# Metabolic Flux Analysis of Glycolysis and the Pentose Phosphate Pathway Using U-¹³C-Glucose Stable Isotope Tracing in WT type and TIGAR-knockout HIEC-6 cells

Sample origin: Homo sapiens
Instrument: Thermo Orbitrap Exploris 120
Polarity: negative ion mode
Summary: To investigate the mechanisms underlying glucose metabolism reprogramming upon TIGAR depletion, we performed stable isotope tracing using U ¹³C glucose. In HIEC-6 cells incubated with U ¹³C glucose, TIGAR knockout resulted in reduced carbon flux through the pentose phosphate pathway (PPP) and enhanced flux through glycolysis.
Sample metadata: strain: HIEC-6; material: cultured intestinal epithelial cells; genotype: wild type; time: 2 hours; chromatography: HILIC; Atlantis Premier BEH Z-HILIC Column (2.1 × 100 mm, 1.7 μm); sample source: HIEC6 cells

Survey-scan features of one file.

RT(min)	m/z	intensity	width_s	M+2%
5.66	168.9206	2.3e5	2	-
5.66	349.8410	1.0e6	8	-
5.66	348.8431	9.7e5	7	-
5.66	684.8306	6.5e5	3	-
5.66	182.9969	2.4e5	1	-
5.66	251.8641	2.3e5	6	-
5.67	397.8898	4.9e5	4	-
5.67	330.8794	3.9e5	6	-
5.67	458.8099	2.3e5	4	-
5.67	634.7452	2.0e5	5	-
5.67	258.8506	5.4e5	7	-
5.67	160.9297	4.7e5	4	-
5.67	259.8584	2.8e5	4	-
5.67	544.7970	2.2e5	7	-
5.67	330.8326	2.1e5	7	-
5.67	505.9883	2.1e5	3	-
5.68	488.8773	1.2e6	5	-
5.68	782.8073	3.5e5	3	-
5.68	120.0316	3.7e5	9	-
5.68	578.7686	1.9e5	2	-
5.68	296.8948	8.8e5	6	-
5.68	412.8698	6.3e5	5	-
5.68	260.9390	5.2e5	6	-
5.68	130.0873	3.3e5	2	-
5.68	654.7636	3.3e5	5	-
5.68	728.7948	3.2e5	8	-
5.68	331.8305	3.2e5	6	-
5.68	804.7897	2.9e5	5	-
5.68	618.7854	2.0e5	2	-
5.69	336.8875	1.2e6	9	-
5.69	586.8541	8.6e5	4	-
5.69	298.8583	6.3e5	6	-
5.69	196.9018	5.0e5	1	-
5.69	232.9024	4.1e5	6	-
5.69	608.8360	3.8e5	5	-
5.69	732.7220	3.0e5	4	-
5.69	420.8683	2.0e5	3	-
5.69	398.8861	1.4e6	6	-
5.69	416.8428	8.2e5	4	-
5.69	534.8048	6.6e5	5	-
5.69	202.9324	4.8e5	5	-
5.69	521.9834	2.7e5	6	-
5.70	412.8823	1.4e6	8	-
5.70	203.0822	6.1e5	4	-
5.70	202.0743	3.8e5	5	-
5.70	554.7789	2.8e5	4	-
5.70	196.8884	5.6e5	3	-
5.70	318.9198	3.8e5	5	-
5.70	652.7556	2.3e5	4	-
5.70	188.9533	1.9e5	2	-
5.71	318.8768	5.1e5	16	-
5.71	176.9442	2.5e5	3	-
5.71	197.8995	2.4e5	6	-
5.71	610.7997	4.4e5	5	-
5.71	706.8130	4.2e5	2	-
5.71	510.8591	3.8e5	5	-
5.71	556.7867	3.6e5	5	-
5.71	607.1307	2.4e5	1	-
5.72	254.9133	9.7e5	2	-
5.72	234.0287	4.5e5	2	-
5.72	474.8126	1.9e5	4	-
5.72	826.7716	1.9e5	4	-
5.72	152.9864	5.8e5	2	-
5.72	585.0772	2.1e5	1	-
5.73	198.8991	1.8e6	7	-
5.73	179.8844	1.6e6	4	-
5.73	535.0372	9.9e5	2	-
5.73	176.8899	8.7e5	12	-
5.73	176.9319	4.9e5	2	-
5.73	174.9469	7.8e5	7	-
5.73	180.8827	5.1e5	6	-
5.73	630.8181	4.7e5	6	-
5.73	257.9748	2.8e5	2	-
5.73	676.7450	2.3e5	8	-
5.73	296.8695	2.2e5	4	-
5.73	338.9887	1.2e6	12	-
5.73	168.9206	3.1e5	9	-
5.74	322.0447	2.2e5	2	-
5.74	96.9602	1.6e6	3	-
5.74	613.1400	1.4e6	2	-
5.74	468.8020	4.4e5	6	-
5.74	391.0751	3.5e5	2	-
5.75	616.1499	7.7e5	2	-
5.75	388.0651	6.2e5	2	-
5.75	290.0882	3.0e5	2	-
5.75	469.7998	6.7e5	6	-
5.75	180.8886	2.6e5	6	-
5.75	588.7611	2.4e5	4	-
5.76	180.8999	3.8e5	7	-
5.76	664.7557	2.7e5	4	-
5.76	762.7323	2.1e5	4	-
5.76	196.9002	8.1e5	12	-
5.76	532.8411	7.3e5	7	-
5.76	236.0443	5.1e5	2	-
5.76	568.7745	1.8e5	1	-
5.77	198.9178	1.6e6	1	-
5.77	434.8642	1.3e6	9	-
5.77	554.8232	4.5e5	5	-
5.77	566.7789	3.5e5	7	-
5.77	750.7768	3.0e5	4	-
5.77	450.8381	2.0e5	5	-
5.77	784.7143	1.9e5	4	-
5.77	116.9285	1.6e6	3	-
5.77	652.8002	4.1e5	4	-
5.77	265.1480	3.3e5	7	-
5.78	589.7588	3.2e5	4	-
5.78	400.9794	2.1e5	2	-
5.78	196.8894	6.2e5	5	-
5.78	456.8463	4.3e5	5	-
5.78	641.0906	2.3e5	250	-
5.78	810.9851	1.9e5	2	-
5.78	134.8947	1.8e6	3	-
5.78	247.0320	4.0e5	2	-
5.78	354.8385	3.8e5	5	-
5.78	199.8510	2.4e5	2	-
5.79	691.0268	1.2e6	2	-
5.79	576.0848	1.2e6	2	15
5.79	593.0498	5.1e5	2	-
5.79	563.0322	3.9e5	2	-
5.79	685.0067	3.2e5	2	-
5.79	323.0287	3.0e5	2	-
5.79	568.0586	3.0e5	2	-
5.79	789.0040	2.2e5	2	-
5.79	241.0119	2.1e5	2	-
5.79	570.0651	1.8e6	2	-
5.79	569.0519	1.6e6	2	-
5.79	567.0368	4.5e5	2	-
5.79	336.8281	3.0e5	4	-
5.79	85.0043	2.7e5	11	-
5.79	98.9491	2.1e5	7	-
5.79	670.9931	2.0e5	2	-
5.79	713.0086	1.9e5	2	-
5.80	168.9813	9.9e5	3	-
5.80	276.8151	3.4e5	6	-
5.80	168.9894	6.5e5	14	-
5.80	195.9922	6.1e5	4	-
5.80	134.0472	2.7e5	16	-
5.80	377.0336	2.2e5	2	-
5.81	210.0285	1.4e6	1	-
5.81	755.0751	2.0e5	2	-
5.81	158.9391	6.5e5	8	-
5.81	547.9232	3.8e5	2	-
5.81	645.9001	2.5e5	3	-
5.81	300.8663	1.9e5	9	-
5.82	308.0055	6.3e5	2	-
5.82	427.9643	5.9e5	3	-
5.82	196.8902	4.6e5	4	-
5.82	192.0181	3.7e5	2	-
5.82	217.0830	3.5e5	2	-
5.82	541.0231	3.1e5	2	-
5.82	89.0244	3.1e5	18	-
5.82	80.9652	3.0e5	2	-
5.82	639.0002	2.7e5	2	-
5.82	660.9824	2.3e5	2	-
5.82	289.9950	2.1e5	2	-
5.82	271.9261	1.2e6	4	-
5.82	179.8845	9.6e5	3	-
5.82	166.0180	7.2e5	2	-
5.82	421.0644	6.3e5	2	-
5.82	519.0412	3.4e5	2	-
5.82	120.9809	2.9e5	2	-
5.82	525.9409	2.8e5	2	-
5.82	232.0105	2.7e5	2	-
5.82	405.9823	2.4e5	2	-
5.82	99.9257	2.0e5	1	-
5.82	345.0089	1.4e6	10	-
5.82	329.9875	5.7e5	2	-
5.82	363.9646	2.0e5	2	-
5.82	309.9539	2.0e5	2	-
5.82	363.0196	1.9e5	2	-
5.83	191.0198	7.7e5	8	-
5.83	358.9479	2.5e5	4	-
5.83	449.9462	2.2e5	3	-
5.83	244.9973	2.0e5	2	-
5.84	112.0517	2.8e5	29	-
5.84	302.9401	2.3e5	4	-
5.84	243.0284	4.7e5	2	-
5.85	342.9536	1.0e6	2	7
5.85	278.9918	3.5e5	2	-
5.85	179.0665	2.2e5	2	-
5.85	140.0119	1.3e6	3	-
5.85	168.9894	7.1e5	5	-
5.85	259.9707	2.9e5	2	-
5.85	379.9295	1.9e5	2	-
5.87	275.8722	3.3e5	4	-
5.87	176.8952	2.1e5	2	-
5.87	258.0201	2.1e5	2	-
5.87	467.0913	6.0e5	2	13
5.87	154.9656	4.4e5	1	-
5.87	256.0133	3.7e5	2	-
5.87	352.8496	1.9e5	8	-
5.87	256.8617	4.1e5	8	-
5.87	99.9257	2.2e5	4	-
5.88	214.8594	1.8e6	9	-
5.88	274.8723	1.7e6	8	-
5.88	141.0170	1.3e6	5	-
5.88	136.8917	1.2e6	2	-
5.88	85.0295	5.1e5	1	-
5.88	140.0119	5.2e5	2	-
5.88	165.0193	4.5e5	2	-
5.88	173.0091	3.7e5	1	-
5.88	130.0226	2.8e5	1	-
5.88	176.8952	2.5e5	2	-
5.88	88.0404	2.4e5	24	-
5.88	158.9254	2.3e5	3	-
5.89	154.9656	8.4e5	2	-
5.89	191.9838	4.7e5	8	-
5.89	175.0158	2.8e5	1	-
5.89	176.9360	1.2e6	4	-
5.89	201.0255	3.8e5	17	-
5.89	316.7790	3.2e5	9	-
5.89	121.0295	3.0e5	2	-
5.89	132.0293	1.9e5	1	-
5.90	111.0088	5.9e5	2	-
5.90	135.8948	5.0e5	5	-
5.90	130.0227	7.4e5	2	-
5.90	265.0426	5.8e5	2	-
5.90	456.8462	2.5e5	9	-
5.90	131.0261	2.5e5	2	-
5.90	87.0362	2.2e5	2	-
5.91	85.0295	1.7e6	2	-
5.91	173.0092	9.8e5	2	-
5.91	86.0328	7.5e5	2	-
5.91	395.9817	3.3e5	2	-
5.91	112.0121	2.9e5	2	-
5.91	190.9860	2.0e5	17	-
5.91	296.0565	3.8e5	2	-
5.92	194.9008	8.2e5	1	-
5.92	158.9391	5.3e5	2	-
5.92	192.9114	3.9e5	5	-
5.92	71.0138	1.9e5	3	-
5.92	129.0194	1.2e6	1	-
5.92	168.9894	6.5e5	6	-
5.92	276.8205	5.6e5	11	-
5.92	99.9257	2.4e5	3	-
5.92	238.9103	2.0e5	10	-
5.93	136.8920	1.1e6	2	-
5.93	295.8311	1.5e6	10	-
5.93	176.8952	4.2e5	2	-
5.94	138.9707	9.3e5	2	-
5.94	292.8367	6.1e5	11	-
5.94	94.9808	4.4e5	2	-
5.95	141.0169	1.3e6	8	-
5.95	215.8595	2.6e5	13	-
5.95	180.8421	2.5e5	8	-
5.95	200.8512	1.8e5	12	-
5.96	296.8292	3.8e5	12	-
5.96	117.9287	9.9e5	2	-
5.96	282.9577	2.0e5	14	-
5.97	199.8510	7.6e5	14	-
5.97	114.9341	4.5e5	8	-
5.97	271.9261	1.2e6	2	3
5.97	158.9391	6.1e5	3	-
5.97	289.0331	3.4e5	2	-
5.97	132.9002	2.3e5	9	-
5.97	388.9582	2.1e5	2	-
5.97	172.0008	2.1e5	2	-
5.98	540.0577	3.0e5	2	-
5.98	136.8917	1.6e6	2	-
5.98	440.1324	9.0e5	3	-
5.98	219.5625	3.0e5	2	-
5.99	189.0517	4.4e5	2	-
5.99	132.9002	2.7e5	2	-
5.99	314.9302	2.2e5	10	-
5.99	236.9713	9.8e5	31	-
6.00	114.9341	5.1e5	2	-
6.00	402.9949	2.2e5	4	-
6.00	176.8953	8.1e5	4	-
6.00	218.8580	2.6e5	13	-
6.00	274.8800	2.5e5	12	-
6.01	273.8831	7.6e5	7	-
6.01	191.9839	4.7e5	6	-
6.01	350.8605	3.2e5	6	-
6.01	270.8888	2.0e5	7	-
6.01	192.9114	1.1e6	5	-
6.01	191.0197	4.5e5	3	-
6.01	117.9287	1.3e6	4	-
6.01	236.9528	7.8e5	5	-
6.01	196.9044	3.5e5	9	-
6.02	132.0302	3.0e5	1	-
6.02	176.8953	9.8e5	2	-
6.02	196.9100	3.6e5	11	-
6.03	114.9341	5.5e5	2	-
6.03	99.9257	3.6e5	5	-
6.03	115.0037	3.7e5	2	-
6.03	317.0578	2.2e5	3	-
6.04	191.0198	8.6e5	5	-
6.04	177.9031	3.7e5	9	-
6.04	284.9196	2.1e5	8	-
6.05	111.0088	3.5e5	7	-
6.06	133.0143	1.0e6	7	-
6.06	536.0688	5.7e5	2	-
6.06	242.0799	4.7e5	5	-
6.06	115.0037	3.9e5	4	-
6.06	158.9391	9.9e5	8	4
6.06	191.9839	4.9e5	8	-
6.06	201.0255	3.0e5	2	-
6.07	141.0169	1.3e6	4	-
6.07	196.9026	5.2e5	11	-
6.08	117.9287	1.6e6	2	-
6.08	118.9269	4.0e5	9	-
6.09	176.8953	1.0e6	3	-
6.09	96.9601	4.5e5	1	-
6.09	192.9114	1.3e6	6	-
6.09	236.9528	8.5e5	6	-
6.09	114.9341	7.3e5	5	-
6.09	304.9790	3.5e5	9	-
6.10	265.0426	1.4e6	3	-
6.10	176.8953	9.1e5	1	-
6.10	168.9894	7.6e5	7	-
6.10	259.0225	1.8e5	4	-
6.10	116.9303	2.5e5	1	-
6.11	191.0197	6.5e5	1	-
6.11	364.9677	1.0e6	2	-
6.11	199.8510	9.7e5	2	-
6.12	274.8722	1.3e6	4	-
6.12	197.8950	8.0e5	4	-
6.12	98.9559	7.5e5	1	-
6.12	178.8843	6.8e5	3	-
6.12	198.8931	2.2e5	4	-
6.12	298.8187	2.7e5	3	-
6.13	135.8948	8.5e5	9	-
6.13	174.9374	7.0e5	3	-
6.13	99.9257	5.6e5	10	-
6.13	213.8988	3.4e5	3	-
6.13	377.9936	3.2e5	2	-
6.13	614.0742	3.1e5	2	-
6.13	89.0244	3.0e5	21	-
6.13	168.9111	1.9e5	2	-
6.13	257.8450	1.6e6	2	-
6.13	180.8827	1.5e6	2	5
6.13	516.1068	1.2e6	3	9
6.13	177.8882	7.4e5	1	-
6.13	98.9643	3.9e5	2	-
6.13	180.8421	3.5e5	5	-
6.13	97.9595	3.3e5	2	-
6.13	348.8145	2.1e5	2	57
6.14	276.8422	7.5e5	2	-
6.14	201.0709	5.4e5	2	-
6.14	336.8589	4.0e5	2	-
6.14	456.8081	3.5e5	1	-
6.14	176.9169	2.6e5	2	-
6.14	349.8124	2.5e5	2	-
6.14	158.9391	1.1e6	4	-
6.14	137.8919	3.2e5	12	-
6.14	234.8199	2.1e5	2	-
6.14	79.9573	2.1e5	2	-
6.14	371.7943	2.0e5	2	-
6.15	178.8442	3.4e5	7	-
6.15	318.8675	2.5e5	3	-
6.15	316.7790	1.6e6	3	-
6.15	276.8205	1.2e6	4	8
6.15	292.8367	1.1e6	4	-
6.15	278.8096	7.2e5	3	-
6.15	178.8843	7.1e5	1	-
6.15	317.7792	5.9e5	2	-
6.15	314.7846	3.0e5	3	-
6.15	356.7868	2.6e5	2	-
6.15	336.8780	2.4e5	4	-
6.15	374.7974	2.3e5	3	-
6.15	404.9042	2.0e5	3	-
6.15	218.8519	1.4e6	5	-
6.15	199.8510	1.1e6	2	-
6.15	176.8952	6.6e5	1	-
6.15	594.0952	4.5e5	2	-
6.15	191.9839	4.3e5	3	-
6.15	372.8085	4.0e5	1	-
6.15	256.8616	2.9e5	4	-
6.15	215.8595	2.8e5	5	-
6.15	200.8512	2.7e5	2	-
6.15	275.8721	2.2e5	2	-
6.15	297.8287	2.2e5	1	-
6.16	588.0750	3.8e5	3	-
6.16	132.9002	3.8e5	14	-
6.17	114.9341	6.6e5	1	-
6.17	117.9287	1.5e6	2	-
6.17	192.9114	1.2e6	2	-
6.17	176.8953	1.0e6	2	-
6.17	350.8605	3.1e5	5	-
6.18	236.9528	8.3e5	23	-
6.18	273.8831	7.9e5	6	-
6.18	274.8801	2.5e5	6	-
6.19	114.9341	7.0e5	14	-
6.20	192.9114	1.4e6	3	-
6.20	141.0170	1.2e6	3	-
6.20	196.9044	3.5e5	5	-
6.20	117.9287	1.5e6	2	-
6.20	213.9083	2.6e5	6	-
6.21	158.9391	6.9e5	3	-
6.21	177.9031	3.6e5	12	-
6.22	117.9287	1.3e6	11	-
6.22	259.0225	2.3e5	2	-
6.23	485.1988	4.1e5	8	-
6.23	96.9696	1.4e6	15	-
6.24	141.0169	1.0e6	4	-
6.24	275.0885	6.7e5	2	-
6.25	191.0197	7.7e5	1	-
6.25	99.9256	3.4e5	7	-
6.25	681.8673	2.0e5	8	-
6.25	660.8832	5.2e5	7	-
